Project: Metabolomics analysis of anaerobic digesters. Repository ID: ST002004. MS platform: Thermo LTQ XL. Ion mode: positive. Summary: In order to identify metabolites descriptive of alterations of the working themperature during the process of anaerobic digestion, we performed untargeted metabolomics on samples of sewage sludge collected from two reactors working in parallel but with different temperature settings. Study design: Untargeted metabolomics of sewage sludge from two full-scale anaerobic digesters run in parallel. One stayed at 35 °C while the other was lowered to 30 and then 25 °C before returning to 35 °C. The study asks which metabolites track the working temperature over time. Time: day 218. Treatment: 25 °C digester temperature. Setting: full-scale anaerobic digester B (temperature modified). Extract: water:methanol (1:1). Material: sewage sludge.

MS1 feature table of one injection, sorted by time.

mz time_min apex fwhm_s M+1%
365.157 18.71 8.8e3 13 -
146.094 18.73 1.4e4 15 -
198.950 18.73 1.0e4 13 -
184.045 18.73 8.2e3 13 -
298.994 18.73 8.1e3 15 -
64.015 18.74 3.7e5 4 -
181.028 18.74 3.7e5 15 -
140.001 18.74 3.5e5 4 -
112.895 18.74 2.0e4 10 -
114.893 18.74 1.2e4 23 -
199.180 18.74 9.1e3 37 -
480.279 18.74 8.3e3 20 -
208.990 18.76 1.0e4 10 -
200.042 18.76 8.5e3 9 -
158.996 18.77 1.2e5 26 -
98.975 18.77 1.3e4 17 -
183.047 18.79 1.7e4 25 -
193.143 18.79 8.1e3 7 -
256.939 18.80 7.9e3 16 -
289.113 18.80 7.8e3 22 -
166.113 18.82 1.2e4 60 -
611.354 18.82 9.5e3 9 -
164.107 18.83 7.0e4 21 -
104.992 18.83 1.6e4 21 -
261.130 18.85 8.0e3 12 -
164.106 18.86 8.3e4 4 -
200.019 18.86 2.1e4 36 -
77.071 18.86 1.7e4 49 -
200.019 18.86 1.6e4 29 -
241.528 18.86 1.0e4 17 -
140.001 18.88 4.1e5 4 -
202.018 18.88 8.1e3 12 -
64.015 18.89 4.0e5 6 -
74.096 18.89 1.2e5 32 -
158.984 18.89 1.2e4 15 -
87.091 18.89 9.5e3 17 -
166.114 18.89 8.8e3 5 -
326.065 18.91 8.2e3 15 -
168.122 18.92 9.0e3 6 -
165.109 18.95 2.3e5 31 -
98.975 18.97 1.4e4 12 -
66.150 18.97 1.0e4 268 -
139.990 18.97 8.7e3 43 -
286.120 18.98 2.8e4 13 -
182.031 18.98 1.7e4 19 -
268.097 18.98 1.4e4 11 -
158.985 19.00 1.4e4 14 -
241.528 19.00 1.3e4 8 -
267.171 19.01 9.0e3 35 -
325.073 19.03 2.1e4 13 -
140.001 19.04 3.3e5 79 -
611.354 19.04 9.8e3 22 -
406.202 19.04 8.3e3 8 -
480.278 19.04 8.3e3 16 -
164.096 19.05 8.3e3 8 -
164.115 19.07 4.0e4 15 -
268.097 19.07 2.4e4 9 -
503.376 19.07 8.7e3 4 -
200.042 19.07 8.6e3 8 -
287.116 19.08 1.2e5 35 -
391.284 19.08 1.4e4 17 -
524.305 19.08 1.1e4 58 -
184.045 19.08 8.3e3 13 -
158.996 19.10 1.2e5 27 -
181.028 19.11 3.3e5 32 4
112.895 19.11 1.9e4 32 -
165.107 19.11 1.5e4 10 -
200.020 19.11 1.0e4 13 -
194.709 19.11 8.8e3 77 -
398.002 19.11 8.5e3 24 -
286.108 19.13 1.9e4 22 -
302.305 19.13 9.7e3 14 -
64.015 19.14 3.9e5 8 -
101.071 19.14 6.3e4 76 -
325.073 19.14 1.8e4 22 -
268.103 19.14 1.4e4 27 -
141.005 19.14 1.0e4 23 -
358.367 19.14 1.0e4 27 -
167.963 19.14 1.0e4 15 -
166.113 19.17 1.3e4 40 -
164.124 19.17 8.2e3 11 -
200.026 19.19 1.8e4 18 -
105.042 19.20 8.3e3 10 -
286.106 19.22 1.7e4 32 -
164.106 19.23 7.0e4 4 -
164.113 19.23 6.3e4 10 -
81.987 19.23 3.1e4 14 -
164.102 19.23 1.9e4 4 -
286.122 19.23 1.3e4 7 -
217.049 19.23 1.3e4 33 -
200.028 19.23 1.2e4 14 -
124.086 19.23 1.0e4 82 -
198.950 19.23 1.0e4 62 -
153.090 19.23 9.0e3 18 -
64.015 19.25 3.5e5 5 -
112.895 19.26 2.0e4 29 -
241.528 19.26 1.0e4 11 -
158.012 19.29 6.3e4 42 -
146.099 19.29 1.1e4 38 -
202.027 19.29 9.0e3 7 -
